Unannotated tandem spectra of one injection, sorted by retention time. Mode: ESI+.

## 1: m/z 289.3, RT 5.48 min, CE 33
133.0; 5 / 135.1; 5 / 147.1; 4 / 161.1; 5 / 165.1; 3 / 179.1; 4 / 201.2; 5 / 205.2; 4 / 215.2; 9 / 229.3; 4 / 231.3; 25 / 233.2; 5 / 245.1; 9 / 271.1; 100

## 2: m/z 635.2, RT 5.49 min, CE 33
329.2; 100

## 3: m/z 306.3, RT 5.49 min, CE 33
110.9; 3 / 123.0; 3 / 177.0; 3 / 179.0; 6 / 205.1; 7 / 215.2; 15 / 229.2; 2 / 231.2; 8 / 233.2; 20 / 261.3; 3 / 271.3; 55 / 287.6; 4 / 288.6; 20 / 289.3; 100

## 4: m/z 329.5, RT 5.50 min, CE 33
201.3; 4 / 237.2; 5 / 251.2; 3 / 255.1; 4 / 269.3; 5 / 270.9; 5 / 282.2; 53 / 283.3; 20 / 293.3; 8 / 296.5; 4 / 310.4; 27 / 311.3; 100 / 312.3; 27 / 313.3; 3

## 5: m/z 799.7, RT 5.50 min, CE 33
519.4; 100 / 520.4; 23 / 521.5; 96 / 522.5; 24

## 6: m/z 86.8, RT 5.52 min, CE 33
86.0; 7 / 86.9; 100

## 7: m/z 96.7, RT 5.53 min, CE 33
95.9; 100 / 96.9; 23

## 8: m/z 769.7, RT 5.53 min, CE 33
491.5; 100 / 492.5; 23 / 519.5; 43 / 520.4; 10

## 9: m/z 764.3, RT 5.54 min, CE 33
305.3; 1 / 307.4; 4 / 309.4; 2 / 333.5; 1 / 335.4; 4 / 337.5; 2 / 475.6; 2 / 493.7; 3 / 501.7; 2 / 511.6; 2 / 515.6; 2 / 567.6; 18 / 585.6; 100 / 729.6; 4

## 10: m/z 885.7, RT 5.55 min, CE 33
547.4; 53 / 548.5; 15 / 575.5; 3 / 579.5; 5 / 580.6; 2 / 607.5; 100 / 608.5; 27 / 857.8; 16 / 858.7; 8

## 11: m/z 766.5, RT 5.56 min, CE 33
307.3; 4 / 309.3; 2 / 333.3; 2 / 335.3; 6 / 337.4; 2 / 475.6; 2 / 493.5; 3 / 515.6; 2 / 567.6; 15 / 568.7; 9 / 585.6; 100 / 586.6; 46 / 729.7; 5 / 730.6; 2

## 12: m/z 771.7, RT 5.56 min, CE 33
491.5; 100 / 492.5; 30 / 493.5; 5 / 519.5; 39 / 520.5; 13 / 521.4; 3

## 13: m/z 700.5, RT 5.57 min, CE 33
269.2; 5 / 339.5; 3 / 357.4; 55 / 358.6; 4 / 375.1; 4 / 385.3; 4 / 429.3; 98 / 430.4; 24 / 502.5; 4 / 667.6; 8 / 668.8; 6 / 681.3; 25 / 682.3; 15 / 683.4; 100

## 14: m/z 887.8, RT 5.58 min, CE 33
283.1; 1 / 547.3; 40 / 548.4; 18 / 549.5; 4 / 575.4; 3 / 579.5; 3 / 580.5; 2 / 607.4; 100 / 608.5; 35 / 609.5; 9 / 631.5; 1 / 857.9; 15 / 858.9; 9 / 859.8; 2

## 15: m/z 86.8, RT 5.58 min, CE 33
55.0; 1 / 69.0; 1 / 86.8; 100

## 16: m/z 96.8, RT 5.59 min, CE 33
54.9; 1 / 68.9; 1 / 96.8; 100

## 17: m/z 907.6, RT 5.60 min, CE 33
287.1; 3 / 525.4; 1 / 553.4; 100 / 554.4; 28 / 597.1; 3 / 628.6; 4 / 629.4; 14 / 630.4; 3 / 873.7; 1

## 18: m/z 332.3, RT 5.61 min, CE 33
189.1; 2 / 203.1; 2 / 253.1; 2 / 268.5; 1 / 269.2; 4 / 275.2; 2 / 277.3; 1 / 297.4; 2 / 299.2; 3 / 300.2; 2 / 301.1; 1 / 303.3; 2 / 313.3; 9 / 315.1; 100

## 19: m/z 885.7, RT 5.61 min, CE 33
283.1; 3 / 547.4; 56 / 548.4; 14 / 575.4; 3 / 579.5; 4 / 580.5; 1 / 607.4; 100 / 608.5; 27 / 857.8; 15 / 858.8; 9

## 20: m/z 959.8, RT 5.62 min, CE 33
405.2; 2 / 519.5; 7 / 520.5; 2 / 681.6; 100 / 682.6; 28 / 797.7; 7 / 798.7; 3

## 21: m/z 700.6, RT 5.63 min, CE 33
269.2; 2 / 357.4; 21 / 358.4; 2 / 374.9; 3 / 385.4; 1 / 411.6; 2 / 429.3; 49 / 430.4; 10 / 563.4; 2 / 681.5; 11 / 683.3; 100

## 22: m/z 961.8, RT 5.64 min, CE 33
405.3; 1 / 519.5; 5 / 520.5; 2 / 681.5; 100 / 682.6; 35 / 683.6; 7 / 684.6; 1 / 797.8; 5 / 798.8; 3

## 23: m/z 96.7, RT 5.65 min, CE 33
95.9; 100 / 96.9; 21

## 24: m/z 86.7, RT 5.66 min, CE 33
85.9; 6 / 86.9; 100

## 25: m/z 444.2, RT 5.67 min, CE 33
309.2; 1 / 315.2; 2 / 377.0; 2 / 399.7; 1 / 412.4; 3 / 427.2; 100

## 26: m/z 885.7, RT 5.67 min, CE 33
283.1; 3 / 547.5; 52 / 548.5; 17 / 575.6; 2 / 576.6; 1 / 579.5; 5 / 580.6; 1 / 606.3; 3 / 607.4; 100 / 608.4; 30 / 825.8; 1 / 857.8; 18 / 858.9; 8

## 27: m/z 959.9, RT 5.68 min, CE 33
405.2; 1 / 519.4; 7 / 520.5; 2 / 681.6; 100 / 682.6; 28 / 797.8; 6 / 798.9; 2

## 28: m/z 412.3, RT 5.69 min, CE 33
282.5; 1 / 283.2; 6 / 338.9; 100 / 394.9; 2

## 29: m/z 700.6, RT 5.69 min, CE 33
269.1; 1 / 357.4; 13 / 358.4; 1 / 375.1; 1 / 429.4; 21 / 430.4; 6 / 451.3; 1 / 491.4; 3 / 497.5; 1 / 669.8; 9 / 680.7; 1 / 681.4; 6 / 683.3; 100

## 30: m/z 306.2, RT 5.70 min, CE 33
123.0; 8 / 133.0; 4 / 159.2; 5 / 179.3; 13 / 205.3; 9 / 215.0; 31 / 231.3; 10 / 233.1; 46 / 261.0; 5 / 271.3; 40 / 273.3; 4 / 287.3; 8 / 288.1; 15 / 289.3; 100

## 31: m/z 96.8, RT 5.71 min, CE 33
95.9; 100 / 97.0; 23

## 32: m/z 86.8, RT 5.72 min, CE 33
85.9; 7 / 86.9; 100

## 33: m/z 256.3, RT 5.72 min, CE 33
87.9; 100 / 95.0; 6 / 99.8; 7 / 101.9; 88 / 103.0; 6 / 110.9; 6 / 116.1; 50 / 130.0; 20 / 144.1; 20 / 158.1; 19 / 172.2; 20 / 186.1; 17 / 200.2; 13 / 214.3; 13

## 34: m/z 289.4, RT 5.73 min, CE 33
95.0; 5 / 119.1; 5 / 159.1; 5 / 176.9; 6 / 179.1; 9 / 205.2; 7 / 215.3; 16 / 229.1; 5 / 231.2; 9 / 233.2; 17 / 245.4; 5 / 261.4; 9 / 271.2; 100 / 272.3; 5

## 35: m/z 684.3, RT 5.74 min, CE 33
251.1; 2 / 267.2; 2 / 269.1; 3 / 281.0; 3 / 325.1; 10 / 341.1; 42 / 355.0; 18 / 358.0; 4 / 358.9; 15 / 413.2; 5 / 429.1; 100 / 445.1; 2 / 664.7; 5 / 665.9; 2

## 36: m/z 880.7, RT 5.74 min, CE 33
287.2; 50 / 570.4; 13 / 579.7; 31 / 597.6; 6 / 599.6; 6 / 602.6; 13 / 603.6; 16 / 607.1; 8 / 607.8; 19 / 793.7; 12 / 794.7; 9 / 848.7; 100 / 849.8; 54 / 863.8; 7

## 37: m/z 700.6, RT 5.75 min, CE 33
357.3; 11 / 358.4; 2 / 375.2; 1 / 429.3; 19 / 430.5; 3 / 681.3; 5 / 682.8; 19 / 683.5; 100

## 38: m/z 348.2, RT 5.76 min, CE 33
313.5; 2 / 331.2; 100

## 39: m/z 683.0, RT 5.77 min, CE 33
371.6; 13 / 413.2; 22 / 425.3; 27 / 427.4; 16 / 429.4; 12 / 497.6; 13 / 519.5; 19 / 646.8; 12 / 649.4; 13 / 651.8; 15 / 664.1; 36 / 664.8; 100 / 665.7; 36 / 667.8; 19

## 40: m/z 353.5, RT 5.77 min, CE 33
149.3; 41 / 216.8; 17 / 262.3; 5 / 285.4; 100 / 307.3; 25 / 308.4; 16 / 321.5; 13 / 336.4; 98

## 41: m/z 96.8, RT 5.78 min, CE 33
95.9; 100 / 97.0; 19

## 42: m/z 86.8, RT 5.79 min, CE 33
86.0; 8 / 86.9; 100

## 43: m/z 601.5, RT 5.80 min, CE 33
221.2; 24 / 287.4; 5 / 299.3; 4 / 301.3; 7 / 375.1; 6 / 377.4; 5 / 393.5; 8 / 491.6; 30 / 509.5; 25 / 520.4; 8 / 565.5; 10 / 583.0; 16 / 583.6; 100 / 584.6; 10

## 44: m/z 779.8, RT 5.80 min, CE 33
313.5; 1 / 497.5; 100 / 498.5; 22 / 523.5; 57 / 524.6; 15 / 719.5; 2 / 743.5; 2 / 744.5; 1

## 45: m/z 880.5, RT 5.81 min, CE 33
287.1; 100 / 577.7; 10 / 579.6; 59 / 597.6; 19 / 599.7; 9 / 603.7; 13 / 605.9; 10 / 607.2; 10 / 607.9; 33 / 793.8; 31 / 794.9; 13 / 819.7; 8 / 820.8; 9 / 861.7; 13

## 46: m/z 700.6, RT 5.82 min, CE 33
357.4; 6 / 375.0; 1 / 429.4; 10 / 430.4; 2 / 681.5; 3 / 683.3; 100

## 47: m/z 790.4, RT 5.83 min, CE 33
509.4; 2 / 510.5; 2 / 511.5; 1 / 519.5; 1 / 520.5; 2 / 536.9; 1 / 603.7; 2 / 605.6; 100 / 757.8; 1

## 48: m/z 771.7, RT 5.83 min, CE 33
491.4; 5 / 493.5; 100 / 494.5; 18 / 519.5; 44 / 520.4; 12 / 521.6; 2 / 573.6; 2 / 591.4; 2 / 592.6; 1

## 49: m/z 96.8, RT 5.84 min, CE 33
95.8; 100 / 97.0; 22

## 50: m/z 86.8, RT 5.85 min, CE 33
85.9; 6 / 86.9; 100

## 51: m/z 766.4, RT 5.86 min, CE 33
335.2; 4 / 337.2; 4 / 482.6; 15 / 483.5; 5 / 493.5; 3 / 500.6; 3 / 569.7; 17 / 585.1; 3 / 587.6; 100 / 602.7; 5 / 731.7; 4 / 736.0; 5 / 746.4; 3 / 747.6; 6

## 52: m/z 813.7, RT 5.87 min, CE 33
317.3; 1 / 465.5; 1 / 519.5; 92 / 520.6; 20 / 535.5; 100 / 536.5; 20 / 605.7; 2 / 627.6; 1 / 651.7; 1 / 725.6; 2 / 726.6; 1 / 743.6; 1 / 744.8; 2

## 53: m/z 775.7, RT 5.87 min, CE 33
313.5; 4 / 339.4; 3 / 491.5; 1 / 493.3; 20 / 494.5; 10 / 495.6; 100 / 496.6; 15 / 519.5; 2 / 520.7; 5 / 521.6; 38 / 522.5; 10 / 523.6; 6 / 577.7; 2 / 595.3; 3

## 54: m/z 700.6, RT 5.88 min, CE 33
269.1; 2 / 309.0; 2 / 339.7; 2 / 357.4; 21 / 358.3; 3 / 375.4; 2 / 411.6; 3 / 429.3; 50 / 430.4; 7 / 631.4; 2 / 641.6; 3 / 680.8; 4 / 681.4; 12 / 683.4; 100

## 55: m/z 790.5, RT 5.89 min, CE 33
493.5; 4 / 494.4; 3 / 504.5; 1 / 505.7; 2 / 511.6; 3 / 519.4; 1 / 532.7; 1 / 533.5; 5 / 534.6; 1 / 537.5; 3 / 603.8; 2 / 605.7; 100 / 758.7; 1 / 759.6; 1

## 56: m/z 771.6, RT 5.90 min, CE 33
311.3; 8 / 337.3; 12 / 339.5; 9 / 491.5; 100 / 492.5; 17 / 493.4; 75 / 494.6; 15 / 519.5; 35 / 520.6; 9 / 521.4; 38 / 522.5; 8 / 573.6; 54 / 574.6; 8 / 591.6; 69

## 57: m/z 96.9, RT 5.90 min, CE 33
69.0; 1 / 96.9; 100

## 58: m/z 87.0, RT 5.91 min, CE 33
85.9; 6 / 86.9; 100

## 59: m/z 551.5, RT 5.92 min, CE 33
175.1; 19 / 197.1; 17 / 209.3; 20 / 265.3; 15 / 275.3; 14 / 283.3; 16 / 333.3; 14 / 345.3; 34 / 359.4; 17 / 397.4; 15 / 411.4; 26 / 429.4; 42 / 495.5; 55 / 533.5; 100

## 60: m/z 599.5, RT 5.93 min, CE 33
191.3; 14 / 221.1; 20 / 223.3; 19 / 275.2; 12 / 277.4; 13 / 361.4; 13 / 411.5; 28 / 427.6; 18 / 429.4; 40 / 509.4; 17 / 531.6; 21 / 549.6; 100 / 567.5; 95 / 581.4; 59

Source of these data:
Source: Nicotiana tabacum
Strain: White Burley
Method: LC-MS positive ion mode, Thermo LTQ
Material: leaf
Study: M-CMV infected Nicotiana tabacum
